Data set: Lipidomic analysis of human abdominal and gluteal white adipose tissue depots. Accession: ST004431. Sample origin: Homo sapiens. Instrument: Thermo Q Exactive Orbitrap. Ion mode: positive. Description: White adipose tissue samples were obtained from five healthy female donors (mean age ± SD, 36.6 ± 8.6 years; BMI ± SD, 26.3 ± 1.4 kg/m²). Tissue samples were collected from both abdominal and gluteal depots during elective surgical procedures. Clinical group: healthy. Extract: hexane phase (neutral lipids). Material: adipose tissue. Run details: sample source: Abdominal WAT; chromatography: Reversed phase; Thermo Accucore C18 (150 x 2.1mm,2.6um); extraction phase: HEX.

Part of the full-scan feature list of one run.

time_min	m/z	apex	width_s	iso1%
1.44	353.8425	3.9e4	27	-
1.44	352.8375	3.8e4	24	-
1.48	337.2377	4.6e5	11	-
1.48	281.1753	3.1e5	13	20
1.48	439.3155	2.7e5	430	-
1.48	371.2803	7.7e4	190	-
1.48	263.1648	6.2e4	80	-
1.48	891.7855	6.0e4	88	-
1.48	750.6260	5.8e4	168	-
1.48	356.2896	5.6e4	203	-
1.48	323.9324	5.5e4	27	-
1.48	297.8982	4.8e4	46	-
1.48	492.8668	4.6e4	70	-
1.48	402.2857	4.6e4	27	-
1.48	339.2534	4.6e4	30	-
1.48	328.8594	4.4e4	32	-
1.48	373.2759	3.9e4	53	-
1.48	279.0940	3.7e4	64	-
1.53	337.2016	4.0e5	11	-
1.53	339.2173	3.1e5	11	-
1.53	262.8885	9.5e4	289	-
1.53	295.8841	6.9e4	192	-
1.53	893.8011	5.3e4	158	-
1.53	262.9265	4.8e4	46	-
1.53	404.8398	4.8e4	40	-
1.53	640.5162	4.5e4	40	-
1.53	392.2889	4.1e4	51	-
1.57	293.1755	1.1e6	11	21
1.57	312.2540	6.1e5	11	18
1.57	338.2330	3.6e5	11	-
1.57	267.9181	7.4e4	155	-
1.57	656.5830	4.8e4	139	-
1.62	313.1441	1.1e6	11	19
1.62	358.2020	1.0e6	11	24
1.62	335.1260	9.6e5	11	20
1.62	351.1002	5.2e5	11	-
1.62	329.2329	1.0e5	19	-
1.62	267.2324	6.5e4	214	-
1.62	284.9084	6.2e4	141	-
1.66	302.3060	5.0e5	11	-
1.66	372.2747	6.9e4	19	-
1.66	408.8519	6.2e4	99	-
1.66	319.2254	3.5e4	27	-
1.70	269.2482	2.6e5	13	-
1.70	424.8375	3.3e4	19	-
1.75	486.8687	5.9e4	133	-
1.75	376.2709	3.6e4	27	-
1.75	792.7089	3.3e4	53	-
1.79	267.1726	8.2e5	11	-
1.79	464.2868	2.1e5	11	-
1.79	367.2485	4.8e4	38	-
1.79	740.6399	4.6e4	134	-
1.79	767.6607	4.3e4	43	-
1.79	549.3812	4.2e4	67	-
1.79	254.1392	3.6e4	29	-
1.84	324.2175	1.4e6	11	20
1.84	317.1155	7.4e5	11	-
1.84	350.8931	1.5e5	117	-
1.84	418.8808	1.0e5	133	-
1.84	532.3858	7.4e4	257	-
1.84	385.8128	5.7e4	102	-
1.84	337.2742	5.6e4	187	-
1.84	462.3296	3.5e4	24	-
1.88	421.2335	4.2e5	11	-
1.88	444.3097	4.1e5	11	-
1.88	362.8664	1.3e5	374	-
1.88	294.8790	1.2e5	291	-
1.88	402.3588	4.9e4	48	-
1.88	901.8067	3.9e4	32	-
1.88	448.3646	3.8e4	19	-
1.93	336.1961	1.1e5	16	-
1.93	273.1854	9.1e4	13	-
1.93	356.3894	4.5e4	32	-
1.93	489.3627	4.0e4	11	-
1.93	460.2706	3.8e4	32	-
1.93	356.3530	3.4e4	27	-
1.93	351.2536	3.2e4	19	-
1.97	386.2904	7.7e4	13	-
1.97	732.5492	5.8e4	21	-
1.97	257.1752	5.1e4	45	-
1.97	323.9323	3.9e4	19	-
1.97	532.3524	3.8e4	19	-
2.01	688.5225	9.6e4	19	-
2.01	510.3914	7.9e4	197	-
2.01	444.3326	7.8e4	21	-
2.01	400.3063	7.4e4	27	-
2.01	435.8712	5.0e4	88	-
2.01	370.1290	4.2e4	19	-
2.01	598.5070	3.8e4	19	-
2.06	644.4956	1.7e5	19	33
2.06	470.8535	5.1e4	40	-
2.06	766.5327	5.1e4	16	-
2.10	600.4691	2.6e5	16	36
2.10	722.5069	9.5e4	21	-
2.10	818.5764	3.5e4	45	-
2.10	328.2573	3.4e4	75	-
2.15	678.4802	1.8e5	19	43
2.15	554.4189	8.9e4	246	-
2.15	389.1126	6.4e4	35	-
2.15	367.2483	5.1e4	16	-
2.15	586.5420	4.4e4	66	-
2.19	596.4383	1.3e6	560	35
2.19	640.4645	1.1e6	790	39
2.19	728.5174	6.7e5	560	40
2.19	556.4431	5.2e5	16	27
2.19	634.4539	4.4e5	19	33
2.19	417.3019	2.5e5	542	-
2.19	340.2489	1.1e5	13	-
2.19	516.3549	4.9e4	40	-
2.24	508.3858	1.4e6	555	31
2.24	590.4278	8.4e5	16	36
2.24	512.4170	7.0e5	16	28
2.24	279.1962	8.8e4	13	-
2.24	325.2377	7.0e4	200	-
2.24	266.1735	3.7e4	78	-
2.24	374.0637	3.6e4	19	-
2.24	453.3990	3.3e4	21	-
2.28	468.3907	9.6e5	16	29
2.28	425.2156	7.2e5	11	-
2.28	403.2337	6.8e5	11	-
2.28	448.2919	4.0e5	11	-
2.28	421.3365	1.9e5	291	-
2.28	386.2901	4.6e4	11	-
2.28	339.2537	4.4e4	21	-
2.28	440.3183	4.2e4	83	-
2.28	711.5061	4.1e4	37	-
2.28	319.2253	3.8e4	16	-
2.28	352.8979	3.3e4	35	-
2.32	376.3251	5.3e4	50	-
2.32	258.2435	5.3e4	16	-
2.32	531.4097	4.2e4	35	-
2.37	424.3642	1.2e6	19	26
2.37	323.2223	1.7e5	27	-
2.37	287.2223	1.2e5	13	-
2.37	505.8561	6.8e4	190	-
2.37	485.3480	5.8e4	13	-
2.37	315.1802	4.5e4	19	-
2.37	640.5873	4.1e4	53	-
2.37	385.2946	3.7e4	13	-
2.41	420.3329	7.0e5	744	-
2.41	772.5437	4.5e5	701	-
2.41	363.3111	2.4e5	16	-
2.41	463.3042	9.0e4	13	-
2.41	611.5458	3.8e4	19	-
2.41	618.3499	3.5e4	19	-
2.46	552.4121	1.4e6	557	32
2.46	380.3378	8.6e5	16	23
2.46	441.3218	1.9e5	16	-
2.46	486.3800	1.8e5	21	34
2.46	329.2803	1.1e5	19	-
2.46	730.5236	7.8e4	241	-
2.46	293.2482	7.4e4	13	-
2.46	379.8566	6.6e4	208	-
2.46	291.2320	4.5e4	27	-
2.46	299.1858	4.2e4	32	-
2.46	305.2476	4.1e4	40	-
2.50	397.2957	6.5e5	16	22
2.50	336.3114	3.8e5	16	19
2.50	376.3067	2.9e5	288	-
2.50	442.3535	2.8e5	13	28
2.50	340.2490	2.1e5	13	-
2.50	419.2775	1.4e5	13	-
2.50	271.1546	1.2e5	19	-
2.50	368.2803	1.1e5	19	-
2.50	466.3645	5.4e4	90	-
2.50	312.2255	5.2e4	11	-
2.50	376.2708	4.0e4	24	-
2.50	736.6101	3.7e4	37	-
2.55	398.3273	4.7e5	16	23
2.55	329.1729	3.6e5	8	-
2.55	307.1909	3.1e5	13	-
2.55	265.1804	1.6e5	27	-
2.55	774.5498	6.0e4	163	-
2.55	354.2730	4.4e4	13	-
2.59	388.2622	1.3e6	11	-
2.59	375.2512	3.1e5	16	20
2.59	391.2250	4.8e4	11	-
2.63	331.2249	1.8e5	19	-
2.63	326.2695	1.2e5	16	-
2.63	686.4971	9.1e4	249	-
2.63	797.7433	3.7e4	21	-
2.68	311.2951	2.5e5	13	-
2.68	356.3530	1.2e5	21	-
2.68	342.3737	6.0e4	200	-
2.72	299.2223	1.1e5	29	-
2.72	642.4720	1.0e5	555	-
2.72	448.4160	9.8e4	13	-
2.72	450.3222	6.7e4	45	-
2.72	427.2466	5.5e4	11	-
2.72	517.3944	4.6e4	19	-
2.72	652.4132	4.2e4	32	-
2.77	472.3645	1.3e5	21	-
2.77	646.9570	4.0e4	51	-
2.81	251.0473	5.7e5	16	13
2.81	408.2310	2.9e5	13	24
2.81	363.1725	9.4e4	11	-
2.81	624.4416	6.6e4	85	-
2.86	321.2429	1.6e5	11	-
2.86	428.3378	8.6e4	27	-
2.86	722.5070	3.5e4	24	-
